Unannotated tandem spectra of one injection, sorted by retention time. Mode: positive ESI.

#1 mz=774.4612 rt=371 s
#peak_mz;int
180.105;63.5
181.110;16.6
182.110;13.3
206.124;12.7
293.188;20.3
303.177;18.4
305.195;25.8
345.193;17.3
357.188;81.7
358.196;22.6
470.281;12.1
482.278;27.4
490.343;19.5
595.363;17.1
646.260;13.4
649.372;89.5
650.371;22.5
774.461;100.0

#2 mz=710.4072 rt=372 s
#peak_mz;int
168.105;7.8
180.105;100.0
181.109;11.7
279.138;6.7
343.172;24.4
344.180;8.9
404.227;34.2
431.190;6.7
456.262;6.8
459.212;6.8
566.225;9.6
583.302;7.6
585.317;22.0
586.318;13.5
707.358;7.1
708.346;7.3
708.396;7.4
710.403;10.4

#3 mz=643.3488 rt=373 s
#peak_mz;int
126.092;26.9
150.096;47.7
166.089;35.1
168.104;55.8
180.106;100.0
181.106;18.1
194.121;21.8
273.168;26.5
275.184;38.3
291.174;69.2
293.195;40.2
303.177;46.6
306.126;19.2
375.167;19.1
432.218;23.7
470.271;18.6
518.266;23.2
643.355;39.6

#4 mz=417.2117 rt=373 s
#peak_mz;int
114.069;26.9
132.015;18.0
133.015;22.1
162.095;22.4
168.104;36.3
180.106;23.2
204.105;18.4
232.100;55.7
240.103;19.9
256.142;31.1
292.124;100.0
293.129;40.6
295.147;23.8
302.148;57.2
303.167;18.5
344.176;26.2
345.193;26.1
417.207;22.1

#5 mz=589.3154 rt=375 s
#peak_mz;int
126.093;9.7
180.105;46.6
289.153;8.7
297.131;50.9
298.129;13.4
299.145;24.2
299.179;9.2
307.270;8.9
344.181;15.0
404.205;15.7
419.223;8.3
462.213;24.1
463.221;16.5
464.228;100.0
465.229;30.9
466.243;49.2
467.246;8.4
589.312;21.9

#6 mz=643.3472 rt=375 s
#peak_mz;int
126.094;27.7
150.092;33.4
168.106;34.3
180.104;100.0
206.090;28.2
275.184;33.9
291.177;26.4
303.175;40.7
305.190;30.2
331.172;56.7
355.271;32.0
356.277;52.9
374.282;25.5
375.161;28.0
433.211;60.1
500.253;27.8
518.262;30.5
643.343;37.4

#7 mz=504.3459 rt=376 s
#peak_mz;int
145.105;39.6
149.135;39.6
150.091;45.6
151.080;44.6
166.085;44.6
168.107;38.3
180.106;44.6
181.107;44.8
198.113;40.7
210.113;40.2
213.141;34.4
255.212;56.7
273.227;100.0
275.129;46.9
386.657;36.5
399.295;55.7
444.322;50.8
486.356;57.5

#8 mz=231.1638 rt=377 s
#peak_mz;int
91.059;11.0
92.019;11.3
93.072;14.9
97.063;13.5
97.106;10.0
105.072;10.1
107.088;43.4
111.083;18.1
117.072;9.7
121.106;27.9
122.108;9.7
123.128;10.0
149.136;100.0
150.140;19.8
166.140;9.7
167.145;32.5
169.152;9.9
185.027;10.7

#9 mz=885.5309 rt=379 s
#peak_mz;int
180.106;10.0
303.175;8.9
343.175;53.2
466.254;9.6
468.260;46.7
469.261;14.4
591.326;12.0
593.349;30.4
594.349;14.0
595.362;15.0
634.351;11.0
635.355;9.6
759.425;10.4
760.449;33.8
761.447;14.9
881.504;8.7
883.521;18.7
885.534;100.0

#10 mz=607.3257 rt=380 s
#peak_mz;int
136.080;5.2
166.091;7.3
168.107;5.3
180.106;56.2
181.109;8.7
287.145;7.1
301.161;100.0
302.165;40.0
305.154;5.4
315.058;5.3
319.168;5.7
347.164;5.8
436.235;6.2
466.252;5.2
480.138;22.9
481.141;9.3
482.157;5.7
605.409;5.7

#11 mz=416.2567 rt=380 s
#peak_mz;int
132.014;50.3
133.106;20.7
135.086;20.7
149.141;21.2
156.084;25.0
161.138;23.5
168.101;42.9
180.104;31.7
253.141;34.8
254.122;22.1
256.143;36.4
259.098;51.6
280.203;20.3
284.131;22.1
301.158;21.6
302.148;100.0
316.214;20.7
414.335;24.3

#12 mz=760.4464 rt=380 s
#peak_mz;int
180.106;12.2
343.173;100.0
344.177;31.1
345.182;3.9
456.259;3.4
468.260;36.9
469.265;10.8
470.270;3.8
760.445;32.0

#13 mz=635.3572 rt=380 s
#peak_mz;int
139.041;7.3
166.090;12.7
168.105;8.0
180.106;100.0
181.108;7.5
264.130;8.9
305.072;8.2
305.192;8.0
330.160;8.3
331.169;27.1
332.172;7.6
344.151;8.0
345.185;9.6
346.191;7.3
347.169;22.1
355.142;8.6
633.336;7.7
635.354;20.3

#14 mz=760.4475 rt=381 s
#peak_mz;int
180.105;5.1
343.173;100.0
344.175;27.5
345.180;5.9
456.258;5.9
468.260;32.7
469.265;9.2
470.263;3.1
760.447;27.9

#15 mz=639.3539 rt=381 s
#peak_mz;int
168.069;6.4
180.106;100.0
181.109;14.0
305.192;8.0
347.168;48.0
348.170;11.9
470.276;9.4
471.279;3.1

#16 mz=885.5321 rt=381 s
#peak_mz;int
180.104;23.4
293.194;7.3
343.174;35.8
344.174;7.7
456.255;18.4
466.242;11.4
468.260;66.2
469.265;18.0
581.348;9.0
591.331;14.1
593.349;63.1
594.349;14.9
595.358;7.7
760.446;31.0
761.452;15.3
762.452;8.8
883.516;14.4
885.537;100.0

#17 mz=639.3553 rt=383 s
#peak_mz;int
168.069;6.6
180.106;100.0
181.109;11.3
305.192;4.1
347.169;36.0
348.171;9.2
470.275;7.9
471.278;3.2

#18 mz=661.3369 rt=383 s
#peak_mz;int
120.088;8.8
168.107;15.7
180.105;51.6
181.104;9.6
190.055;9.8
202.087;51.6
315.176;52.7
327.171;35.4
335.164;8.3
357.149;100.0
358.159;24.0
369.150;33.7
370.158;13.0
397.152;10.6
483.257;8.6
524.214;8.1
659.261;8.6
661.344;34.5

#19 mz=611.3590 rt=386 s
#peak_mz;int
108.083;9.6
126.095;4.6
148.078;8.0
150.094;39.0
151.096;4.5
166.089;23.1
167.092;8.6
168.105;100.0
169.107;11.8
180.106;23.5
181.108;4.7
233.168;7.7
275.181;40.3
276.183;10.2
291.173;6.6
293.193;77.0
294.194;13.3
295.200;4.7

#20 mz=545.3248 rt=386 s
#peak_mz;int
126.095;8.2
166.090;7.1
180.105;21.8
181.103;6.9
194.121;10.1
231.146;8.2
253.140;14.0
255.151;7.4
299.186;12.9
300.194;8.2
303.175;9.4
404.209;23.1
405.212;15.3
419.229;14.0
420.236;60.3
421.243;29.8
543.341;8.8
545.326;100.0

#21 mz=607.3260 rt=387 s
#peak_mz;int
108.082;4.8
148.078;31.3
150.096;11.6
166.090;100.0
167.092;16.3
168.105;47.0
180.105;16.5
273.165;16.1
275.180;19.6
291.176;20.7
292.176;5.6
293.190;33.7
301.162;23.8
302.162;10.6
303.174;5.4
315.056;15.3
357.156;7.3
480.147;6.1

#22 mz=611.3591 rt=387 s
#peak_mz;int
108.084;17.5
126.094;4.1
148.080;4.1
150.095;45.6
151.096;4.9
166.090;13.4
168.105;100.0
169.108;13.0
180.105;11.6
233.171;6.6
275.181;54.3
276.185;9.5
291.180;3.1
293.192;87.2
294.195;15.4
611.360;4.8

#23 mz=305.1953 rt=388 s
#peak_mz;int
93.064;12.8
108.084;21.0
124.078;13.5
148.079;32.0
150.095;100.0
151.096;12.6
166.090;23.4
168.104;20.1
180.103;45.3
181.111;12.9
215.161;15.1
229.135;12.7
230.143;13.1
231.151;15.8
243.154;75.1
244.155;42.5
245.167;24.3
303.175;20.2

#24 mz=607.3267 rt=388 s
#peak_mz;int
108.084;17.2
148.078;6.1
150.094;44.0
166.090;28.9
167.092;3.7
168.105;100.0
180.106;21.6
233.170;9.8
273.166;6.2
275.181;45.2
291.174;10.1
293.193;78.4
301.161;28.6
302.170;6.9
303.178;3.7
315.054;15.4
316.063;5.5
484.254;4.9

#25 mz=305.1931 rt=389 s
#peak_mz;int
98.978;10.0
107.077;12.4
108.083;13.6
145.106;10.1
148.077;20.9
150.096;34.4
166.085;19.5
180.106;42.7
187.127;14.0
214.113;17.1
215.125;24.0
229.138;25.3
230.143;18.9
231.153;15.8
243.155;100.0
244.158;16.2
245.169;14.8
303.178;21.3

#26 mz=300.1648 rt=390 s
#peak_mz;int
105.073;12.0
119.089;12.1
124.076;11.5
131.050;14.5
138.095;13.1
141.073;46.0
150.099;12.0
169.068;50.8
170.071;17.3
180.104;15.9
187.084;12.7
197.059;22.2
215.077;18.1
215.122;15.0
215.159;15.7
226.123;13.4
243.153;100.0
260.142;11.6

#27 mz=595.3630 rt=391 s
#peak_mz;int
126.094;7.5
134.099;7.6
166.089;7.8
168.104;12.0
180.105;100.0
181.109;16.1
301.162;25.9
303.177;8.9
305.194;30.6
306.194;7.4
344.180;8.3
345.188;34.9
346.192;10.7
347.173;5.8
430.283;15.5
470.276;62.9
471.280;21.1
595.364;37.5

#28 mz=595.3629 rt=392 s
#peak_mz;int
166.089;10.3
168.107;11.5
180.105;100.0
181.108;8.7
245.171;8.2
293.195;5.7
301.159;8.1
303.176;15.8
305.193;38.2
306.198;5.4
343.177;5.5
344.179;7.0
345.188;39.6
346.189;8.3
430.277;22.3
470.275;55.2
471.276;18.3
595.362;41.3

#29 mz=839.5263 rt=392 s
#peak_mz;int
129.103;7.7
180.104;17.2
194.122;14.6
298.178;15.6
422.252;38.4
423.263;28.7
424.267;7.8
521.334;11.5
545.317;11.3
547.343;100.0
548.343;27.1
590.364;29.3
596.376;9.0
714.437;10.7
715.446;16.3
716.450;19.4
837.510;13.2
839.527;67.9

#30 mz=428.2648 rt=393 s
#peak_mz;int
105.071;6.8
114.057;6.7
136.115;100.0
137.120;8.8
140.109;27.9
147.120;8.3
150.059;11.3
161.134;13.5
168.104;14.4
180.105;16.6
211.153;7.0
255.217;7.8
259.185;28.6
260.188;10.8
273.223;17.9
303.177;31.9
412.331;9.4
414.348;6.7

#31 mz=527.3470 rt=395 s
#peak_mz;int
145.105;15.2
168.106;17.3
179.078;14.0
180.105;23.9
187.113;18.2
187.149;28.1
193.092;15.0
208.114;14.3
237.109;15.2
239.095;13.0
345.183;13.8
381.274;13.0
382.133;15.3
464.307;17.2
473.306;15.1
524.271;17.2
524.341;13.2
527.344;100.0

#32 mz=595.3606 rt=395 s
#peak_mz;int
162.093;6.4
166.089;8.1
168.105;13.1
180.105;100.0
181.108;11.7
287.181;11.1
288.168;7.3
303.176;7.9
305.191;50.9
306.197;7.9
344.179;11.8
345.188;40.9
346.190;7.7
430.279;28.9
431.279;8.0
470.273;56.8
471.276;17.3
595.361;38.5

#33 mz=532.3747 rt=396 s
#peak_mz;int
161.098;29.9
161.134;23.1
168.105;63.2
179.071;28.0
197.139;21.0
221.083;25.6
236.154;57.6
239.096;99.9
293.190;27.9
297.227;42.4
315.239;56.9
316.239;22.5
425.320;31.4
454.343;62.4
472.352;100.0
473.352;39.2
514.351;25.7
532.370;61.5

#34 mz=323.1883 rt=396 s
#peak_mz;int
84.117;11.9
117.076;11.6
134.106;11.6
159.118;14.2
180.103;17.9
205.072;12.1
208.051;11.8
221.214;16.5
227.179;12.7
235.082;12.4
235.146;11.9
238.103;12.3
243.151;16.5
262.107;13.5
265.151;12.1
271.176;13.5
321.230;15.0
323.189;100.0

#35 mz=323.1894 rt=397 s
#peak_mz;int
107.037;11.3
109.081;13.5
128.068;11.3
131.100;10.5
132.014;10.4
147.115;10.2
150.100;11.6
168.059;10.5
177.097;10.2
179.033;10.7
180.099;18.1
204.146;12.3
209.211;11.4
247.091;14.6
253.079;12.3
268.075;14.0
321.232;16.1
323.187;100.0

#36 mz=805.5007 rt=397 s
#peak_mz;int
148.114;31.8
165.142;8.9
180.104;100.0
181.108;12.6
192.106;9.1
209.131;31.2
210.134;5.5
293.190;7.1
305.191;56.8
306.194;10.9
388.229;21.0
389.233;8.4
501.316;19.6
502.331;7.0
513.317;77.0
514.320;30.1
515.322;5.4
617.342;8.5

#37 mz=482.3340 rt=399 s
#peak_mz;int
104.109;38.3
120.084;3.8
125.000;11.8
150.092;4.2
165.060;4.4
166.084;4.1
173.140;3.8
180.102;7.3
184.076;100.0
185.079;3.6
187.150;3.9
194.082;3.7
273.167;3.7
285.075;4.3
289.164;4.3
293.197;3.8
313.170;3.9
349.214;3.7

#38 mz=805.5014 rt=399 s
#peak_mz;int
148.115;15.1
165.140;24.2
168.106;21.2
180.106;100.0
181.109;26.0
192.104;23.9
209.131;28.0
293.193;11.9
301.156;12.2
305.192;57.2
389.238;11.6
492.247;19.4
501.316;14.2
513.318;75.8
514.323;16.3
595.355;14.5
617.343;16.3
618.346;16.3

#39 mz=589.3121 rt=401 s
#peak_mz;int
126.094;32.3
137.066;24.6
148.116;23.6
169.107;20.9
180.104;100.0
218.103;23.8
291.179;23.6
299.141;31.9
299.179;42.2
301.159;32.3
305.199;20.7
361.113;38.1
367.161;23.8
464.140;23.0
464.231;27.3
466.244;23.4
587.210;21.3
587.340;26.7

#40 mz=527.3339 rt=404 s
#peak_mz;int
126.095;12.9
148.078;18.1
166.088;13.4
168.099;11.3
180.106;28.7
281.221;12.9
283.165;13.5
328.211;11.9
342.222;100.0
343.225;41.7
370.209;16.1
384.234;48.8
388.229;12.1
402.243;28.3
465.201;10.7
467.310;24.7
468.313;12.5
527.331;41.1

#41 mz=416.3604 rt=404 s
#peak_mz;int
107.087;3.2
135.119;3.3
145.104;2.9
147.120;6.3
158.104;3.0
159.120;2.9
161.136;23.2
162.141;4.3
173.135;2.7
185.126;3.0
255.215;10.6
256.218;2.9
273.226;19.0
274.229;5.2
379.311;3.2
398.346;19.0
399.354;7.1
416.360;100.0

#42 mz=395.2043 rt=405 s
#peak_mz;int
107.051;32.2
134.062;4.9
152.074;10.8
168.108;4.4
171.118;3.6
174.097;4.0
188.112;4.8
199.145;4.0
212.112;4.8
229.137;60.2
230.142;7.7
246.154;3.7
261.167;5.1
271.148;11.6
272.133;8.6
273.131;3.7
289.160;100.0
290.164;16.1

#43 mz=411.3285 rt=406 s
#peak_mz;int
108.083;9.5
126.094;9.5
145.103;12.8
147.081;8.1
171.118;10.8
179.017;11.2
180.107;11.9
192.106;7.8
261.040;8.0
272.189;15.7
288.029;23.4
288.077;8.2
345.201;11.0
346.194;8.9
367.300;8.5
409.227;9.1
409.256;11.2
411.332;100.0

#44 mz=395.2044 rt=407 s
#peak_mz;int
107.051;37.5
108.053;4.4
134.064;6.0
147.123;4.4
152.074;8.8
188.107;5.5
229.138;47.4
230.141;13.8
243.157;4.3
244.142;5.2
253.140;4.7
261.158;5.9
271.151;7.8
273.128;7.5
288.152;5.0
289.160;100.0
290.166;14.8
395.201;10.0

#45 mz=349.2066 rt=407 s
#peak_mz;int
107.054;10.1
121.067;15.2
130.069;8.5
142.056;10.4
147.121;10.2
175.089;10.7
184.117;10.0
222.160;9.3
230.081;8.8
233.158;13.6
237.094;17.7
238.107;8.9
258.104;13.1
263.168;9.3
267.102;10.7
283.095;12.0
290.104;13.1
349.205;100.0

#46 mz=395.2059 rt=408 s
#peak_mz;int
107.052;46.4
108.054;3.8
152.074;6.9
188.114;3.9
201.143;4.4
229.138;81.1
230.140;11.9
243.156;4.4
244.139;3.5
246.116;3.3
253.137;3.5
261.165;4.8
271.148;8.0
272.132;5.7
273.132;3.0
288.151;5.5
289.161;100.0
290.162;23.9

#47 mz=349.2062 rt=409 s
#peak_mz;int
91.058;7.8
121.067;6.4
180.105;7.8
182.059;7.4
191.114;6.7
199.126;6.2
228.137;6.3
229.864;6.4
236.123;6.6
237.120;8.5
242.101;6.7
245.111;6.5
256.102;6.1
257.092;7.4
261.147;8.9
262.150;14.5
267.117;26.5
349.205;100.0

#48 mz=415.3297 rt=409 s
#peak_mz;int
109.104;72.7
118.089;53.2
119.091;64.6
126.094;79.1
145.103;69.1
159.120;100.0
161.135;81.8
166.090;57.7
169.099;52.7
171.123;73.2
173.133;53.2
181.109;52.3
185.135;63.6
229.161;57.7
255.217;85.4
288.133;74.6
396.317;58.6
398.344;80.0

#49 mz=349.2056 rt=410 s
#peak_mz;int
105.068;13.5
107.087;19.9
109.071;13.3
117.078;13.8
120.096;16.3
127.094;19.3
137.096;13.5
147.118;24.2
166.090;17.6
170.125;15.0
189.096;20.5
216.075;16.1
227.082;19.3
237.091;14.4
267.106;15.1
273.192;19.1
315.068;15.9
349.206;100.0

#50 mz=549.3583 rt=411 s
#peak_mz;int
126.095;4.1
180.104;6.0
255.154;36.4
256.155;8.6
271.148;6.0
300.190;5.0
362.225;4.0
422.252;100.0
423.257;36.6
424.256;5.8
547.341;17.7
549.358;6.2

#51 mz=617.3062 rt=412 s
#peak_mz;int
146.064;44.4
164.071;30.3
166.091;46.5
175.154;25.9
180.105;35.6
265.135;35.6
271.146;55.7
272.156;26.1
285.167;35.2
289.165;45.1
291.178;25.9
311.144;59.5
313.155;39.3
323.155;25.5
373.141;23.5
430.221;100.0
431.229;51.0
432.229;35.4

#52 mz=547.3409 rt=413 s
#peak_mz;int
243.151;3.1
255.155;46.6
256.157;8.8
362.231;5.1
404.242;3.0
422.253;100.0
423.256;28.6
424.260;5.7
547.339;17.7

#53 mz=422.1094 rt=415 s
#peak_mz;int
130.067;8.6
166.089;6.6
255.155;5.7
258.037;21.3
259.041;6.0
260.035;5.3
286.032;100.0
287.036;16.4
288.030;27.7
289.032;5.5
295.150;18.6
296.154;6.9
297.164;4.4
318.060;17.5
320.055;7.4
376.068;4.5
385.319;3.2

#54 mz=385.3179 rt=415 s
#peak_mz;int
92.061;15.1
121.066;98.1
122.067;13.2
135.082;17.5
147.119;24.6
159.119;18.2
173.136;34.1
175.155;27.2
187.150;16.9
227.182;19.7
239.195;15.0
241.195;12.5
253.205;16.3
319.131;13.0
349.302;15.3
383.219;100.0
383.279;13.8
385.322;30.4

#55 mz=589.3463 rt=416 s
#peak_mz;int
126.092;16.8
136.115;19.3
168.104;20.6
180.106;44.1
202.088;100.0
253.174;25.0
287.137;23.6
301.161;34.6
303.172;32.4
327.174;49.1
328.174;20.6
328.214;19.9
343.168;20.0
345.154;29.2
422.248;18.2
464.145;59.4
466.244;26.7
589.353;41.9

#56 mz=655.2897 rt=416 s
#peak_mz;int
126.095;1.5
144.082;1.6
163.118;1.4
168.105;2.6
180.107;4.0
183.124;1.4
202.091;1.6
236.130;1.5
255.158;1.4
273.134;1.5
303.181;2.1
363.209;1.3
406.182;1.4
468.217;1.5
596.275;4.6
597.281;2.8
639.321;1.3
655.289;100.0

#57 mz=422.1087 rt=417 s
#peak_mz;int
107.090;6.2
130.067;24.9
166.089;21.0
168.101;6.4
180.108;9.5
255.153;9.2
255.214;6.4
258.036;15.7
259.038;6.2
286.033;100.0
287.035;18.0
288.030;27.1
295.149;72.1
296.153;24.4
297.164;6.0
318.058;9.7
367.308;6.2
385.318;8.7

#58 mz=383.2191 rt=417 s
#peak_mz;int
121.067;55.9
122.073;7.4
145.103;12.1
171.092;13.0
183.074;11.7
201.082;14.1
219.094;12.8
225.189;7.6
237.106;17.8
256.149;9.4
258.076;9.3
261.139;10.2
262.152;18.6
291.148;13.2
302.137;8.2
346.193;7.7
349.171;8.2
383.219;100.0

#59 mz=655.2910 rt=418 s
#peak_mz;int
110.071;3.2
180.106;4.3
180.134;3.5
238.108;3.7
297.167;3.3
326.176;3.3
347.160;3.3
353.233;3.7
361.183;4.2
363.088;3.2
407.261;3.8
418.165;3.6
418.206;3.4
513.217;3.2
571.282;4.2
596.274;6.1
653.359;3.8
655.292;100.0

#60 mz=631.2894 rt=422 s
#peak_mz;int
106.065;20.5
166.091;41.7
180.105;59.0
192.104;24.0
253.142;16.1
279.121;18.2
285.162;75.0
297.127;42.8
311.144;31.1
329.147;15.6
345.159;23.0
347.163;18.3
402.200;17.1
444.204;61.8
445.204;51.8
446.172;17.7
462.211;100.0
463.221;47.2

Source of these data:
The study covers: Homo sapiens, Rattus norvegicus
Acquired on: maXis
Preparation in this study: Stool extracts, C18 reversed-phase UHPLC, Bruker maXis Impact QTOF, positive polarity LC-MS/MS.
Method: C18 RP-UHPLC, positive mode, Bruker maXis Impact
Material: stool
Dataset: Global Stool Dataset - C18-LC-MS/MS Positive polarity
